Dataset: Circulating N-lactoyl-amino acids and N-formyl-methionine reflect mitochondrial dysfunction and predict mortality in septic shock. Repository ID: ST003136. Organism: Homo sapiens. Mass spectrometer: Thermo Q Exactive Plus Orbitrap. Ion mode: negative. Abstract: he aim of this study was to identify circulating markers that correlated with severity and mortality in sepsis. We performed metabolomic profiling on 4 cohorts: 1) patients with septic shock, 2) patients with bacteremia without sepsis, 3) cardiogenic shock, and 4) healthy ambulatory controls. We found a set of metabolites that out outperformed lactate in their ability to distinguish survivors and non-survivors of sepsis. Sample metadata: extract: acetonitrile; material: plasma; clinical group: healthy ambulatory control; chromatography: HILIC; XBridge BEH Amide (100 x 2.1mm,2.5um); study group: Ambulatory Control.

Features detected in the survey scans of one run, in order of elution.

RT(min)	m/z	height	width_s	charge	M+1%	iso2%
14.26	339.200	7.9e4	8	-	-	-
14.26	281.249	6.9e4	7	-	-	-
14.26	269.249	4.9e4	5	-	-	-
14.26	364.889	4.8e4	91	-	-	-
14.26	127.015	4.4e4	517	-	-	-
14.26	181.052	3.1e4	11	-	-	-
14.28	91.030	3.7e5	18	-	-	-
14.28	118.041	1.3e5	18	-	-	-
14.28	352.213	1.0e5	7	1	23	-
14.28	116.025	6.8e4	11	-	-	-
14.28	144.057	6.7e4	11	-	-	-
14.28	168.981	5.8e4	103	-	-	-
14.28	143.071	5.4e4	517	-	-	-
14.28	132.057	5.2e4	14	-	-	-
14.28	94.030	5.1e4	441	-	-	-
14.28	235.122	4.7e4	7	-	-	-
14.30	227.005	4.9e5	138	-	-	-
14.30	134.047	7.9e4	59	-	-	-
14.30	142.041	7.4e4	11	-	-	-
14.30	292.192	3.3e4	7	-	-	-
14.33	156.001	8.5e4	224	-	-	-
14.33	285.990	7.4e4	55	-	-	-
14.33	128.045	4.3e4	414	-	-	-
14.33	172.063	3.4e4	11	-	-	-
14.33	305.927	3.0e4	71	-	-	-
14.35	233.978	6.3e4	173	-	-	-
14.37	122.025	1.0e5	172	-	-	-
14.37	167.983	9.7e4	80	1	12	-
14.37	229.002	3.5e4	95	-	-	-
14.39	313.931	1.0e5	379	-	-	-
14.39	391.289	6.3e4	9	-	-	-
14.41	73.030	5.1e5	465	-	-	-
14.44	328.985	4.4e4	37	-	-	-
14.44	156.005	3.8e4	163	-	-	-
14.46	118.918	1.7e5	24	-	-	-
14.48	116.973	5.9e4	42	-	-	-
14.52	189.090	3.3e4	18	-	-	-
14.55	122.025	9.3e4	8	-	-	-
14.55	286.974	3.9e4	46	-	-	-
14.57	278.001	4.5e4	71	-	-	-
14.59	196.984	3.1e4	62	-	-	-
14.61	248.987	6.5e4	60	-	-	-
14.61	164.012	5.2e4	46	-	-	-
14.61	184.995	4.3e4	66	-	-	-
14.63	246.981	1.3e5	50	-	-	-
14.63	236.953	1.1e5	110	-	-	-
14.63	351.012	4.3e4	42	-	-	-
14.63	242.985	3.1e4	71	-	-	-
14.66	73.030	5.3e5	59	-	-	-
14.66	336.964	5.0e4	55	-	-	-
14.70	204.971	1.0e5	64	-	-	-
14.74	374.328	8.4e4	9	1	20	-
14.74	276.943	4.1e4	58	-	-	-
14.76	293.891	4.9e4	95	-	-	-
14.76	172.950	4.9e4	76	-	-	-
14.79	310.902	3.1e5	97	-	-	-
14.79	254.961	2.3e5	62	-	-	-
14.79	155.947	9.8e4	104	-	-	-
14.79	313.053	8.6e4	39	-	-	-
14.79	234.922	7.0e4	141	-	-	-
14.79	311.902	6.1e4	88	-	-	-
14.79	198.991	5.7e4	63	-	-	-
14.79	287.912	4.5e4	80	-	-	-
14.81	232.925	7.1e5	159	-	-	-
14.81	173.958	6.9e5	75	1	13	2
14.81	292.892	2.4e5	83	-	-	-
14.81	288.909	1.3e5	109	-	-	-
14.81	316.045	1.0e5	45	-	-	-
14.81	257.016	5.2e4	64	-	-	-
14.81	334.939	5.0e4	30	-	-	-
14.81	294.888	3.1e4	81	-	-	-
14.85	381.977	3.0e4	55	-	-	-
14.87	174.955	4.5e5	146	-	-	-
14.87	179.038	2.0e5	79	-	-	-
14.87	221.031	9.0e4	64	-	-	-
14.87	252.979	5.5e4	74	-	-	-
14.87	171.066	4.5e4	78	-	-	-
14.87	312.899	4.5e4	80	-	-	-
14.87	212.929	3.4e4	37	-	-	-
14.90	250.982	1.3e5	70	-	-	-
14.90	74.025	6.7e4	20	-	-	-
14.90	348.935	6.1e4	25	1	23	-
14.90	156.998	5.5e4	145	-	-	-
14.90	310.141	3.2e4	51	-	-	-
14.92	256.962	1.2e5	58	-	-	-
14.92	335.902	1.0e5	34	-	-	-
14.92	122.025	9.7e4	47	-	-	-
14.92	156.944	6.2e4	110	-	-	-
14.92	186.077	4.6e4	59	-	-	-
14.92	414.876	4.2e4	21	1	30	-
14.92	136.936	3.6e4	75	-	-	-
14.94	210.932	5.6e5	39	-	-	-
14.94	286.912	3.0e5	110	-	-	-
14.94	209.934	1.4e5	39	1	12	38
14.94	197.994	8.2e4	59	-	-	-
14.94	197.093	6.6e4	50	-	-	-
14.94	265.075	6.4e4	79	-	-	-
14.94	474.843	4.5e4	21	1	43	-
14.94	215.015	4.2e4	47	-	-	-
14.94	270.935	3.8e4	50	-	-	-
14.94	178.984	3.4e4	64	-	-	-
14.94	440.885	3.3e4	46	-	-	-
14.96	336.899	4.2e5	32	1	25	14
14.96	396.865	6.4e4	21	-	-	-
14.96	360.935	4.5e4	36	-	-	-
14.96	295.086	3.9e4	30	-	-	-
14.96	278.998	3.2e4	34	-	-	-
14.98	276.932	2.0e5	43	-	-	-
14.98	156.013	1.4e5	105	-	-	-
14.98	418.902	1.1e5	37	1	29	-
14.98	144.067	5.3e4	78	-	-	-
14.98	268.131	4.1e4	47	-	-	-
14.98	145.062	4.0e4	51	-	-	-
15.01	88.988	1.8e5	34	-	-	-
15.01	340.924	1.6e5	49	1	17	-
15.01	300.968	1.4e5	42	-	-	-
15.01	299.972	3.5e4	43	-	-	-
15.03	257.925	1.1e5	42	-	-	-
15.03	260.918	4.5e4	42	-	-	-
15.03	240.871	3.4e4	21	-	-	-
15.03	356.899	3.1e4	34	-	-	-
15.03	280.958	3.0e4	47	-	-	-
15.05	180.952	4.7e4	51	-	-	-
15.09	176.984	9.1e4	54	-	-	-
15.09	78.919	3.0e4	76	-	-	-
15.11	116.973	1.0e5	55	-	-	-
15.11	220.945	6.4e4	67	-	-	-
15.11	275.936	4.8e4	42	-	-	-
15.11	118.970	3.4e4	71	-	-	-
15.11	197.958	3.3e4	38	-	-	-
15.14	258.921	4.0e5	45	-	-	-
15.14	87.045	1.5e5	79	-	-	-
15.14	124.002	7.5e4	45	-	-	-
15.14	259.921	7.4e4	42	-	-	-
15.14	164.978	4.8e4	54	-	-	-
15.14	380.906	3.3e4	38	-	-	-
15.16	235.954	2.0e5	117	-	-	-
15.16	182.989	1.0e5	53	-	-	-
15.18	339.928	5.1e4	47	-	-	-
15.18	137.996	3.2e4	45	-	-	-
15.20	98.025	3.7e5	80	-	-	-
15.20	102.038	8.8e4	74	-	-	-
15.20	144.976	4.7e4	55	-	-	-
15.20	277.932	3.9e4	41	-	-	-
15.20	80.917	3.6e4	74	-	-	-
15.20	82.954	3.2e4	33	-	-	-
15.23	212.075	2.1e5	72	-	-	-
15.23	74.025	6.4e4	16	-	-	-
15.23	194.940	5.4e4	38	-	-	-
15.23	358.881	3.8e4	29	-	-	-
15.23	160.949	3.3e4	24	-	-	-
15.25	76.970	3.5e5	47	-	-	-
15.25	95.981	1.2e5	43	-	-	-
15.25	126.017	1.1e5	72	-	-	-
15.25	165.041	7.4e4	32	-	-	-
15.25	167.021	6.0e4	82	-	-	-
15.25	120.017	5.2e4	41	-	-	-
15.25	313.079	4.1e4	34	-	-	-
15.27	96.009	1.9e5	72	-	-	-
15.27	198.954	1.1e5	42	-	-	-
15.27	222.991	8.3e4	36	-	-	-
15.27	239.060	8.2e4	33	-	-	-
15.27	267.091	4.3e4	80	-	-	-
15.27	160.912	3.2e4	87	-	-	-
15.29	91.030	4.0e5	55	-	-	-
15.29	112.986	1.7e5	36	-	-	-
15.29	311.169	1.0e5	20	1	16	-
15.29	325.185	9.9e4	19	1	16	-
15.29	134.973	9.8e4	26	-	-	-
15.29	339.200	5.7e4	19	-	-	-
15.29	256.237	5.2e4	24	-	-	-
15.29	265.148	4.3e4	19	-	-	-
15.29	297.153	3.5e4	21	-	-	-
15.29	102.010	3.3e4	21	-	-	-
15.31	77.015	5.7e4	24	-	-	-
15.31	130.931	3.1e4	26	-	-	-
15.34	72.009	1.2e5	117	-	-	-
15.34	116.934	4.1e4	41	-	-	-
15.34	241.120	3.2e4	49	-	-	-
15.36	95.025	3.9e5	38	-	-	-
15.36	93.010	2.9e5	41	1	4	-
15.36	159.010	1.0e5	24	-	-	-
15.36	96.978	8.7e4	40	-	-	-
15.36	114.936	8.6e4	36	-	-	-
15.36	191.108	8.6e4	20	-	-	-
15.36	80.012	6.9e4	32	-	-	-
15.36	135.971	6.8e4	34	-	-	-
15.36	121.014	3.6e4	33	-	-	-
15.36	227.202	3.4e4	33	-	-	-
15.38	312.823	1.9e5	26	-	-	-
15.38	86.025	1.8e5	45	-	-	-
15.38	281.249	7.2e4	21	-	-	-
15.38	171.139	6.3e4	80	-	-	-
15.38	101.981	5.7e4	21	-	-	-
15.38	298.914	5.2e4	20	-	-	-
15.38	330.919	5.0e4	16	1	20	-
15.38	188.939	4.5e4	19	-	-	-
15.38	215.033	4.4e4	19	-	-	-
15.38	162.960	4.2e4	29	-	-	-
15.38	158.912	3.3e4	53	-	-	-
